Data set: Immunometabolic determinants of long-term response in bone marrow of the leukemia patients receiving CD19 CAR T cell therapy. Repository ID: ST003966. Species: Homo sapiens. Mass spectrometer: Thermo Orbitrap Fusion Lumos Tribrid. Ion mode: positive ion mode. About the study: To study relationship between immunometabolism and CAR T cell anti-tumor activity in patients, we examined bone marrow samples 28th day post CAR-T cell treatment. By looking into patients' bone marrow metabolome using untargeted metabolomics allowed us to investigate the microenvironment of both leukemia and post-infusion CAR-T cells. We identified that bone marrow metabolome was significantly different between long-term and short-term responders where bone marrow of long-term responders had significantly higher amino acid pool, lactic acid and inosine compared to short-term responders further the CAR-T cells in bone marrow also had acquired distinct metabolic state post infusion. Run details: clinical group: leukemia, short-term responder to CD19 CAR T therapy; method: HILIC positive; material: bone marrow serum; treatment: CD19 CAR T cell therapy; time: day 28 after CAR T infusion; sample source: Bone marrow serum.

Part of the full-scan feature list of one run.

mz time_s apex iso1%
186.995 15 2.4e5 -
178.288 16 2.9e5 -
111.055 16 2.2e5 -
482.405 17 1.9e5 -
126.136 19 7.2e5 -
203.062 19 4.1e5 -
147.080 19 3.5e5 -
267.142 19 2.5e5 -
114.091 19 1.1e6 -
125.071 19 3.5e5 -
537.191 20 2.6e5 -
83.060 21 1.9e6 -
104.107 21 8.8e5 -
533.255 21 7.8e5 -
460.204 21 4.9e5 -
268.998 21 4.0e5 -
186.995 21 3.9e5 -
250.144 22 1.7e5 -
207.124 22 2.5e5 -
253.021 23 6.8e5 -
251.185 23 2.5e5 -
356.168 24 4.2e5 26
575.255 24 2.1e5 -
218.154 24 2.7e5 -
377.166 25 1.2e6 -
210.009 25 2.7e5 -
124.087 25 1.6e6 -
229.004 25 1.5e6 -
279.093 25 3.1e5 -
363.180 25 1.8e5 -
288.253 26 1.7e6 -
114.091 26 1.3e6 -
280.154 26 3.8e5 -
178.290 26 2.8e5 -
95.060 26 1.9e5 -
264.173 27 4.6e5 -
236.184 27 2.5e5 -
242.212 28 2.0e5 -
74.096 28 1.5e6 -
262.144 29 6.6e5 -
264.138 29 1.9e5 -
124.087 30 1.8e6 -
112.087 30 3.6e5 -
254.018 30 2.1e5 -
102.128 31 7.8e5 -
264.181 31 2.1e5 -
208.999 31 2.1e5 -
249.160 32 3.1e5 -
144.982 36 5.4e5 -
104.992 36 3.7e5 -
268.998 36 3.2e5 -
186.995 36 2.7e5 -
74.096 37 1.6e6 -
166.097 37 4.2e5 -
300.202 37 1.6e5 -
281.140 37 1.6e5 -
261.160 38 3.5e5 -
230.004 38 1.6e5 -
128.107 38 4.8e5 -
250.025 38 3.9e5 -
126.111 38 2.8e5 -
238.144 39 6.3e5 -
123.100 39 5.8e5 -
264.146 39 5.1e5 -
211.993 39 3.6e5 -
491.283 39 1.8e5 -
88.076 40 3.5e5 -
168.982 40 2.7e5 -
247.167 40 1.9e5 -
296.132 41 1.8e5 -
264.176 42 5.1e5 -
239.149 43 5.7e5 -
338.158 43 3.5e5 -
378.170 43 3.3e5 -
339.966 43 2.9e5 -
137.071 43 1.8e5 -
287.091 46 5.9e5 -
289.257 46 3.5e5 -
491.290 46 2.5e5 -
467.054 46 2.2e5 -
124.087 47 1.6e6 -
454.114 47 2.5e5 -
102.128 47 7.4e5 -
412.179 47 2.5e5 -
264.181 47 2.2e5 -
234.149 47 2.0e5 -
413.217 47 1.6e5 -
149.096 48 1.8e6 11
248.095 48 7.7e5 -
490.280 48 4.7e5 -
376.054 48 3.2e5 -
109.065 48 2.5e5 -
275.032 48 2.5e5 -
408.148 48 2.3e5 -
441.054 48 2.0e5 -
408.044 49 6.8e5 -
146.980 49 2.3e5 -
186.058 49 1.7e5 -
74.096 49 1.6e6 -
292.121 49 9.4e5 -
